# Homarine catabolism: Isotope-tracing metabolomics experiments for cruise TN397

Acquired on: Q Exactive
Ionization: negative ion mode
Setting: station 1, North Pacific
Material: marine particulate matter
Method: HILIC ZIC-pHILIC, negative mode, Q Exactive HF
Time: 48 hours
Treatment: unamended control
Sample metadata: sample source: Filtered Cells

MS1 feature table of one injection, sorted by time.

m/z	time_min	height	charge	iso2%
99.0553	0.90	6.1e4	-	-
87.0189	0.92	9.2e4	-	-
152.0458	0.92	8.5e4	-	-
235.1214	0.92	7.5e4	-	-
203.0935	0.93	4.8e4	-	-
96.9411	0.95	1.6e5	-	-
336.3278	0.95	7.4e4	-	-
74.9927	0.96	2.6e5	-	-
225.0893	0.96	1.2e5	-	-
358.8415	0.96	1.0e5	-	-
173.0462	0.96	1.0e5	-	-
213.0889	0.96	9.8e4	-	-
85.0396	0.96	8.5e4	-	-
71.0127	0.96	8.1e4	-	-
134.0589	0.96	7.3e4	-	-
123.9997	0.96	5.4e4	-	-
88.9870	0.98	8.6e4	-	-
114.9352	0.98	8.4e4	-	-
115.0503	0.98	7.1e4	-	-
239.1402	0.98	7.1e4	-	-
199.1700	0.99	8.1e4	-	-
139.0505	1.01	5.4e4	-	-
117.9277	1.02	7.0e4	-	-
156.0560	1.02	5.1e4	-	-
76.0029	1.04	1.8e5	-	-
97.0101	1.04	1.4e5	-	-
84.0273	1.04	1.2e5	-	-
72.9919	1.07	1.0e5	-	-
456.8089	1.07	8.3e4	-	-
134.9152	1.08	6.2e4	-	-
195.9267	1.10	6.7e4	-	-
129.0548	1.10	5.5e4	-	-
96.7128	1.11	7.1e4	-	-
82.9598	1.13	6.1e4	-	-
61.0361	1.14	1.2e5	-	-
63.9995	1.14	1.1e5	-	-
123.9997	1.14	7.2e4	-	-
108.0557	1.16	2.2e5	-	-
98.0349	1.16	1.2e5	-	-
84.0444	1.16	8.5e4	-	-
160.0511	1.17	1.5e5	-	-
161.0462	1.17	1.2e5	-	-
169.0512	1.17	1.0e5	-	-
76.9869	1.19	4.3e5	-	-
147.0668	1.19	3.6e5	-	-
189.0777	1.19	1.5e5	-	-
174.0780	1.19	1.2e5	-	-
184.0624	1.19	9.7e4	-	-
108.0387	1.19	9.0e4	-	-
79.0290	1.19	8.3e4	-	-
166.0616	1.19	6.1e4	-	-
191.0934	1.19	5.8e4	-	-
227.0095	1.19	5.7e4	-	-
133.0592	1.21	1.4e5	-	-
135.0302	1.21	1.1e5	-	-
158.0465	1.21	1.0e5	-	-
188.0935	1.21	7.7e4	-	-
157.0116	1.21	7.3e4	-	-
204.0888	1.21	6.0e4	-	-
61.0038	1.22	1.5e5	-	-
213.0736	1.24	1.0e5	-	-
358.8416	1.24	9.2e4	-	-
265.1485	1.24	5.6e4	-	-
351.0453	1.27	2.1e5	-	-
365.0609	1.28	1.1e5	-	-
128.0345	1.28	4.8e4	-	-
379.0766	1.30	9.3e4	-	-
61.0176	1.31	4.5e5	-	-
315.0643	1.31	1.6e5	-	-
97.0102	1.31	1.1e5	-	-
214.0798	1.31	1.0e5	-	-
337.0155	1.31	8.6e4	-	-
97.0086	1.33	2.8e5	-	-
301.0483	1.33	2.0e5	-	-
287.0327	1.33	1.4e5	-	-
353.0104	1.33	1.3e5	-	-
239.1289	1.33	1.1e5	-	-
456.8087	1.33	8.3e4	-	-
88.9870	1.33	8.2e4	-	-
277.1449	1.33	7.1e4	-	-
211.9120	1.33	6.3e4	-	-
87.0189	1.33	6.2e4	-	-
269.2127	1.34	1.1e5	-	-
197.1543	1.34	9.1e4	-	-
237.0356	1.36	2.0e5	-	-
309.1711	1.36	1.0e5	-	-
221.1546	1.36	1.0e5	-	-
188.0574	1.36	5.9e4	-	-
273.0030	1.37	1.1e5	-	-
61.9864	1.37	1.1e5	-	-
251.0514	1.37	1.1e5	-	-
313.1814	1.37	1.1e5	-	-
227.2016	1.37	1.0e5	-	-
201.1492	1.37	6.1e4	-	-
239.1060	1.37	5.3e4	-	-
401.0885	1.39	1.1e5	-	-
196.0624	1.40	5.4e4	-	-
185.1542	1.42	2.5e5	-	-
179.0708	1.42	1.4e5	-	-
118.9915	1.43	4.7e5	-	-
183.0670	1.43	9.6e4	-	-
117.0448	1.43	7.3e4	-	-
138.0300	1.43	6.9e4	-	-
311.1685	1.43	6.5e4	-	-
131.0434	1.43	5.5e4	-	-
313.1450	1.45	1.0e5	-	-
71.0127	1.45	8.9e4	-	-
253.1448	1.45	8.7e4	-	-
213.1495	1.45	7.0e4	-	-
256.2365	1.47	1.6e5	-	-
187.1335	1.47	1.1e5	-	-
97.2062	1.47	7.2e4	-	-
82.9599	1.47	7.2e4	-	-
174.9370	1.47	5.5e4	-	-
173.1178	1.48	3.8e5	-	-
96.9414	1.48	1.3e5	-	-
174.0780	1.48	1.1e5	-	-
156.0560	1.48	1.0e5	-	-
199.1337	1.48	7.3e4	-	-
201.0779	1.48	7.0e4	-	-
137.0711	1.48	4.5e4	-	-
76.9869	1.50	4.1e5	-	-
135.0303	1.50	1.2e5	-	-
288.9977	1.50	1.0e5	-	-
140.0457	1.50	8.0e4	-	-
119.0354	1.50	7.4e4	-	-
155.0356	1.50	7.4e4	-	-
122.0714	1.50	6.9e4	-	-
93.0447	1.50	6.6e4	-	-
204.0886	1.50	5.7e4	-	-
96.0080	1.51	9.5e4	-	-
221.0817	1.51	6.6e4	-	-
177.0915	1.53	4.7e5	-	-
79.0290	1.53	8.0e4	-	-
61.0043	1.53	6.2e4	-	-
225.0075	1.54	3.8e5	-	-
159.1019	1.54	1.8e5	-	-
214.0811	1.54	1.2e5	-	-
227.0925	1.54	8.0e4	-	-
215.1651	1.54	6.1e4	-	-
319.1402	1.56	3.1e5	-	-
124.0008	1.56	8.0e4	-	-
225.0891	1.56	7.9e4	-	-
117.9277	1.56	7.0e4	-	-
115.0026	1.56	6.9e4	-	-
208.9898	1.57	1.2e5	-	-
76.0029	1.57	1.2e5	-	-
117.0911	1.57	9.4e4	-	-
185.1179	1.57	7.2e4	-	-
193.0138	1.57	6.7e4	-	-
151.0506	1.57	4.6e4	-	-
169.0977	1.59	1.6e5	-	-
179.0345	1.59	1.4e5	-	-
173.0226	1.59	1.2e5	-	-
129.0548	1.59	7.4e4	-	-
146.0545	1.59	6.8e4	-	-
226.9949	1.59	6.1e4	-	-
95.9751	1.59	5.5e4	-	-
163.0758	1.60	1.0e5	-	-
228.0698	1.60	4.9e4	-	-
375.1667	1.62	1.1e5	-	-
214.9686	1.63	4.2e5	-	-
173.0827	1.63	2.6e5	-	-
188.0936	1.63	1.2e5	-	-
61.0362	1.63	1.1e5	-	-
235.1213	1.63	8.7e4	-	-
183.1022	1.63	7.5e4	-	-
197.0817	1.65	2.2e5	-	-
216.9654	1.65	1.2e5	-	-
96.9775	1.65	7.2e4	-	-
159.0069	1.66	2.3e5	-	-
165.0187	1.66	2.1e5	-	-
61.0045	1.66	1.2e5	-	-
336.3277	1.66	7.0e4	-	-
117.0190	1.68	7.5e4	-	-
176.0825	1.68	6.5e4	-	-
242.1763	1.69	2.2e5	-	-
88.9870	1.69	5.9e4	-	-
137.0460	1.69	5.8e4	-	-
117.0448	1.69	5.1e4	-	-
160.9108	1.71	5.0e5	-	-
260.8735	1.71	4.4e4	-	-
145.0862	1.72	2.3e5	-	-
173.1177	1.72	1.0e5	-	-
134.0589	1.72	5.0e4	-	-
171.1021	1.74	3.1e5	-	-
190.9570	1.74	7.6e4	-	-
196.0625	1.74	7.3e4	-	-
96.9087	1.77	2.2e5	-	-
300.1820	1.77	1.8e5	-	-
112.9846	1.77	1.3e5	-	-
142.0402	1.77	1.0e5	-	-
211.0735	1.77	1.0e5	-	-
68.0243	1.77	6.7e4	-	-
152.0346	1.77	6.2e4	-	-
119.0491	1.77	5.1e4	-	-
227.0924	1.79	1.1e5	-	-
115.0503	1.79	9.1e4	-	-
158.0717	1.79	9.0e4	-	-
84.0444	1.79	8.5e4	-	-
